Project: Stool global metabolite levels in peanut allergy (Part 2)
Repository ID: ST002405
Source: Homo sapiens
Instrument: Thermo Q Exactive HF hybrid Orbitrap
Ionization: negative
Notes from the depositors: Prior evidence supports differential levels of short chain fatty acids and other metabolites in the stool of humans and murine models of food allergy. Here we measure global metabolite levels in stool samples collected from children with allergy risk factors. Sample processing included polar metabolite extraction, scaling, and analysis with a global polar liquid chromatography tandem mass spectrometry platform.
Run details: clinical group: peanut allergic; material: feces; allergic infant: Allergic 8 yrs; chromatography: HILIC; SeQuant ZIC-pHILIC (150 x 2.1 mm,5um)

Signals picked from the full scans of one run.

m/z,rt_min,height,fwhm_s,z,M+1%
165.055,9.50,4.0e4,30,-,-
290.088,9.52,2.9e5,24,1,11
180.109,9.52,2.7e5,11,1,11
383.123,9.52,2.1e5,11,1,17
190.072,9.52,1.6e5,18,-,-
259.082,9.52,1.1e5,19,-,-
220.082,9.52,7.7e4,27,-,-
117.055,9.52,7.3e4,13,-,-
121.033,9.52,5.5e4,10,-,-
89.008,9.52,5.4e4,22,-,-
201.040,9.52,5.1e4,16,-,-
260.077,9.52,4.8e4,14,-,-
214.071,9.52,4.7e4,19,-,-
236.024,9.52,4.7e4,12,-,-
287.161,9.52,3.9e4,13,-,-
279.072,9.52,3.7e4,13,-,-
180.022,9.55,2.8e5,14,1,10
257.078,9.55,2.5e5,11,-,-
306.119,9.55,2.3e5,15,1,20
205.083,9.55,2.1e5,14,-,-
246.109,9.55,1.3e5,18,-,-
210.077,9.55,1.2e5,12,-,-
237.061,9.55,1.2e5,20,-,-
361.140,9.55,9.6e4,11,-,-
249.062,9.55,9.4e4,60,-,-
270.098,9.55,8.2e4,18,-,-
268.083,9.55,7.3e4,13,-,-
293.088,9.55,6.8e4,52,-,-
235.170,9.55,6.2e4,66,-,-
346.162,9.55,5.3e4,28,-,-
232.130,9.55,4.9e4,13,-,-
373.173,9.55,4.3e4,24,-,-
122.024,9.55,3.9e4,29,-,-
242.041,9.55,3.8e4,19,-,-
121.029,9.58,1.3e5,11,-,-
223.072,9.58,1.3e5,10,-,-
243.194,9.58,1.2e5,10,-,-
216.124,9.58,1.0e5,13,-,-
148.043,9.58,9.8e4,19,-,-
243.057,9.58,8.1e4,16,-,-
341.182,9.58,7.6e4,12,-,-
295.084,9.58,6.3e4,11,-,-
92.021,9.58,6.0e4,39,-,-
265.106,9.58,5.8e4,13,-,-
243.062,9.58,5.7e4,8,-,-
103.039,9.58,5.3e4,22,-,-
226.072,9.58,5.3e4,16,-,-
71.013,9.58,5.3e4,33,-,-
163.040,9.58,4.7e4,10,-,-
303.072,9.58,4.7e4,17,-,-
260.060,9.58,4.4e4,12,-,-
91.039,9.58,3.8e4,17,-,-
93.018,9.58,3.7e4,23,-,-
180.110,9.60,2.8e5,13,1,10
166.981,9.60,1.9e5,7,-,-
267.135,9.60,9.8e4,15,-,-
116.928,9.60,6.9e4,13,-,-
257.114,9.60,5.7e4,12,-,-
278.124,9.60,5.7e4,11,-,-
411.152,9.60,5.7e4,8,-,-
129.552,9.60,5.3e4,10,-,-
115.039,9.60,4.8e4,14,-,-
121.082,9.60,4.8e4,10,-,-
242.067,9.60,4.6e4,13,-,-
362.145,9.60,4.3e4,8,-,-
200.067,9.60,4.1e4,8,-,-
245.114,9.63,2.8e5,25,-,-
108.049,9.63,6.2e4,10,-,-
266.946,9.63,5.8e4,17,-,-
145.050,9.63,5.6e4,63,-,-
308.078,9.63,4.5e4,10,-,-
113.024,9.63,4.4e4,34,-,-
217.108,9.66,2.4e5,10,1,5
419.105,9.66,1.5e5,13,-,-
230.016,9.66,1.5e5,19,-,-
303.058,9.66,1.3e5,10,-,-
370.076,9.66,7.9e4,11,-,-
129.055,9.66,6.8e4,16,-,-
117.018,9.66,5.2e4,21,-,-
116.048,9.66,5.2e4,42,-,-
166.013,9.69,7.4e4,20,-,-
103.039,9.69,6.0e4,29,-,-
334.941,9.69,5.9e4,15,-,-
302.136,9.69,5.5e4,14,-,-
385.075,9.69,4.8e4,14,-,-
89.039,9.69,4.8e4,16,-,-
458.116,9.69,4.4e4,10,-,-
236.077,9.69,4.1e4,28,-,-
377.088,9.71,8.6e4,17,-,-
347.084,9.71,8.0e4,25,-,-
226.108,9.71,7.8e4,15,-,-
95.979,9.71,6.9e4,22,-,-
117.018,9.71,4.7e4,27,-,-
94.996,9.71,4.6e4,25,-,-
257.067,9.71,4.3e4,11,-,-
227.201,9.71,3.9e4,34,-,-
336.046,9.74,1.3e5,14,-,-
171.138,9.74,8.8e4,25,-,-
117.074,9.74,7.6e4,26,-,-
327.168,9.74,7.4e4,13,-,-
178.087,9.74,6.6e4,16,-,-
144.066,9.74,6.4e4,20,-,-
183.015,9.74,6.1e4,17,-,-
124.014,9.74,5.6e4,14,-,-
203.067,9.74,5.5e4,15,-,-
89.038,9.74,5.5e4,33,-,-
174.985,9.74,5.3e4,8,-,-
258.062,9.74,5.1e4,13,-,-
102.055,9.74,5.1e4,19,-,-
147.029,9.74,5.0e4,15,-,-
165.004,9.74,4.3e4,17,-,-
301.104,9.74,4.0e4,7,-,-
240.051,9.74,3.9e4,14,-,-
157.086,9.74,3.7e4,10,-,-
357.031,9.77,2.1e5,12,1,12
244.082,9.77,2.1e5,12,1,15
217.046,9.77,1.3e5,19,-,-
91.039,9.77,6.5e4,42,-,-
76.969,9.77,5.5e4,23,-,-
165.005,9.77,5.4e4,9,-,-
125.035,9.77,5.1e4,18,-,-
96.976,9.77,4.8e4,15,-,-
355.088,9.77,4.5e4,10,-,-
167.043,9.77,4.2e4,12,-,-
299.088,9.77,4.1e4,12,-,-
124.015,9.77,4.1e4,10,-,-
233.103,9.77,3.9e4,22,-,-
222.978,9.77,3.8e4,6,-,-
211.061,9.77,3.7e4,9,-,-
283.083,9.79,9.2e4,12,-,-
174.040,9.79,8.5e4,28,-,-
129.019,9.79,7.8e4,9,-,-
227.056,9.79,7.5e4,19,-,-
196.061,9.79,7.0e4,15,-,-
85.028,9.79,6.7e4,29,-,-
166.509,9.79,6.7e4,14,-,-
167.534,9.79,6.2e4,19,-,-
387.141,9.79,6.2e4,15,-,-
117.055,9.79,6.1e4,43,-,-
286.188,9.79,4.6e4,18,-,-
135.044,9.79,4.6e4,9,-,-
442.121,9.79,3.8e4,9,-,-
341.099,9.79,3.8e4,7,-,-
228.995,9.79,3.7e4,14,-,-
159.029,9.81,2.2e5,15,-,-
121.029,9.81,1.1e5,15,-,-
258.182,9.81,1.1e5,20,-,-
161.045,9.81,8.5e4,57,-,-
166.035,9.81,7.6e4,29,-,-
290.070,9.81,6.9e4,8,-,-
131.090,9.81,6.7e4,32,-,-
199.169,9.81,6.3e4,20,-,-
316.151,9.81,5.8e4,38,-,-
238.072,9.81,5.2e4,13,-,-
243.098,9.81,4.9e4,12,-,-
98.024,9.81,4.2e4,15,-,-
115.058,9.81,3.7e4,12,-,-
148.043,9.84,1.0e5,12,-,-
115.076,9.84,9.8e4,31,-,-
171.066,9.84,9.3e4,14,-,-
216.099,9.84,8.6e4,14,-,-
343.088,9.84,4.7e4,19,-,-
158.045,9.86,1.5e5,13,-,-
359.084,9.86,1.3e5,12,1,27
149.077,9.86,1.2e5,14,-,-
283.141,9.86,5.5e4,15,-,-
367.124,9.86,5.1e4,26,-,-
101.023,9.89,1.3e5,17,-,-
122.544,9.89,6.9e4,11,-,-
159.077,9.89,4.9e4,17,-,-
103.998,9.89,4.2e4,17,-,-
147.029,9.89,4.0e4,18,-,-
185.045,9.91,2.5e5,14,1,7
299.098,9.91,2.0e5,8,-,-
317.073,9.91,1.1e5,13,-,-
245.043,9.91,1.1e5,13,-,-
212.041,9.91,9.4e4,13,-,-
131.034,9.91,8.2e4,34,-,-
341.109,9.91,8.2e4,11,-,-
95.979,9.91,6.7e4,27,-,-
284.114,9.91,6.5e4,14,-,-
323.079,9.91,6.4e4,11,-,-
115.039,9.91,5.8e4,16,-,-
135.044,9.91,5.3e4,9,-,-
315.094,9.91,5.1e4,9,-,-
157.050,9.91,5.0e4,19,-,-
113.023,9.91,4.7e4,21,-,-
144.102,9.91,4.7e4,11,-,-
171.027,9.91,4.1e4,11,-,-
225.040,9.91,4.1e4,15,-,-
145.061,9.91,3.9e4,5,-,-
201.076,9.94,1.7e5,14,-,-
258.098,9.94,1.3e5,16,1,16
149.012,9.94,1.3e5,14,-,-
159.066,9.94,7.4e4,17,-,-
165.001,9.94,7.3e4,11,-,-
239.077,9.94,5.6e4,27,-,-
129.055,9.94,5.3e4,12,-,-
94.963,9.94,4.5e4,39,-,-
165.079,9.94,4.3e4,16,-,-
